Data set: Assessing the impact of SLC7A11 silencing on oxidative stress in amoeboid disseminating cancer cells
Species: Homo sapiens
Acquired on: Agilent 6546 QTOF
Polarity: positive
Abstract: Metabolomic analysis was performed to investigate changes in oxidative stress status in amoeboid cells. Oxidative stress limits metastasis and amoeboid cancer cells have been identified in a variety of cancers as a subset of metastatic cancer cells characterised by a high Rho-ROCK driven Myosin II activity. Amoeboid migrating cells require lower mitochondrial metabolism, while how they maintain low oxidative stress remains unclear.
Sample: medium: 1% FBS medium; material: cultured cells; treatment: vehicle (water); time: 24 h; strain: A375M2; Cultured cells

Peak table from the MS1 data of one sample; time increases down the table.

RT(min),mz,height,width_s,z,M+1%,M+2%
8.70,210.094,5.9e3,19,-,-,-
8.70,736.784,5.7e3,4,-,-,-
8.70,1023.103,5.5e3,5,-,-,-
8.70,1027.892,5.5e3,4,-,-,-
8.72,988.308,3.1e4,6,-,-,-
8.72,295.127,2.9e4,5,1,18,-
8.72,706.510,2.7e4,6,-,-,-
8.72,706.652,1.7e4,5,-,-,-
8.72,617.947,1.5e4,6,-,-,-
8.72,988.709,1.5e4,6,-,-,-
8.72,469.006,1.5e4,22,1,18,-
8.72,618.071,1.4e4,5,-,-,-
8.72,852.919,1.2e4,6,3,90,-
8.72,293.190,1.1e4,5,-,-,-
8.72,1023.498,1.0e4,5,-,-,-
8.72,987.709,1.0e4,5,-,-,-
8.72,152.070,1.0e4,4,-,-,-
8.72,1023.309,8.5e3,4,-,-,-
8.72,992.502,8.1e3,5,-,-,-
8.72,992.905,7.3e3,5,-,-,-
8.72,992.308,7.1e3,5,-,-,-
8.72,830.253,6.6e3,6,-,-,-
8.72,406.781,6.4e3,9,2,43,-
8.72,1023.697,6.4e3,4,-,-,-
8.72,1235.124,6.3e3,5,-,-,-
8.72,346.220,6.2e3,5,-,-,-
8.72,231.119,5.9e3,7,-,-,-
8.72,711.501,5.7e3,5,-,-,-
8.74,198.939,1.9e4,27,-,-,-
8.74,361.135,9.9e3,8,-,-,-
8.74,113.070,7.4e3,4,-,-,-
8.74,504.345,7.4e3,12,2,54,-
8.74,859.244,6.5e3,8,3,102,-
8.74,644.968,5.6e3,16,-,-,-
8.74,215.101,5.5e3,3,-,-,-
8.75,237.083,1.7e4,5,-,-,-
8.75,156.065,1.2e4,19,-,-,-
8.75,438.196,1.2e4,7,1,24,-
8.75,133.075,1.1e4,4,-,-,-
8.75,643.377,5.9e3,4,-,-,-
8.77,227.174,1.9e4,6,1,14,-
8.77,299.060,1.5e4,17,1,18,-
8.77,293.043,1.4e4,21,-,-,-
8.77,136.930,8.6e3,25,-,-,-
8.77,490.986,7.0e3,22,-,-,-
8.79,214.926,1.4e4,10,-,-,-
8.79,261.142,6.2e3,5,-,-,-
8.79,126.127,5.8e3,24,-,-,-
8.80,434.778,2.3e4,7,2,69,-
8.80,629.397,2.2e4,5,1,40,-
8.80,868.548,1.4e4,6,1,49,-
8.80,553.332,1.4e4,6,1,39,-
8.80,325.185,1.1e4,5,-,-,-
8.80,724.515,8.8e3,5,-,-,-
8.80,339.153,8.3e3,8,-,-,-
8.80,379.232,7.7e3,5,-,-,-
8.80,110.059,7.4e3,19,-,-,-
8.80,319.134,7.2e3,4,-,-,-
8.80,282.891,7.0e3,24,-,-,-
8.80,121.050,5.5e3,26,-,-,-
8.82,543.287,2.9e4,5,1,33,-
8.82,723.944,2.0e4,6,-,-,-
8.82,724.230,2.0e4,6,-,-,-
8.82,724.087,2.0e4,6,-,-,-
8.82,180.929,1.6e4,27,-,-,-
8.82,724.373,1.3e4,6,-,-,-
8.82,541.345,1.2e4,6,1,32,-
8.82,1013.317,1.1e4,8,-,-,-
8.82,844.098,1.0e4,5,3,240,-
8.82,365.176,7.8e3,7,-,-,-
8.82,126.936,6.4e3,24,-,-,-
8.82,183.112,6.2e3,5,-,-,-
8.82,456.790,6.0e3,4,-,-,-
8.82,1013.718,5.9e3,9,-,-,-
8.82,304.885,5.5e3,24,-,-,-
8.82,122.070,5.5e3,6,-,-,-
8.84,195.111,2.7e4,5,-,-,-
8.84,283.173,2.7e4,4,-,-,-
8.84,723.800,1.5e4,6,-,-,-
8.84,321.128,1.3e4,5,-,-,-
8.84,196.916,1.1e4,16,-,-,-
8.84,202.106,1.0e4,13,-,-,-
8.84,218.888,9.7e3,28,-,-,-
8.84,117.930,9.2e3,25,-,-,-
8.84,239.966,9.1e3,25,-,-,-
8.84,1012.915,8.3e3,10,1,58,-
8.84,103.955,7.6e3,23,-,-,-
8.84,723.656,6.9e3,7,1,74,-
8.84,338.169,6.6e3,4,-,-,-
8.84,236.909,6.0e3,13,-,-,-
8.84,576.867,5.5e3,6,-,-,-
8.85,844.266,2.1e4,7,3,111,-
8.85,1013.516,8.6e3,9,-,-,-
8.85,450.809,6.5e3,27,-,-,-
8.85,633.579,6.2e3,5,-,-,-
8.85,873.593,6.2e3,4,3,112,-
8.87,1013.116,1.2e4,8,1,18,-
8.89,420.854,7.9e3,27,-,-,-
8.89,1013.524,7.6e3,6,-,-,-
8.90,569.933,2.0e4,11,-,-,-
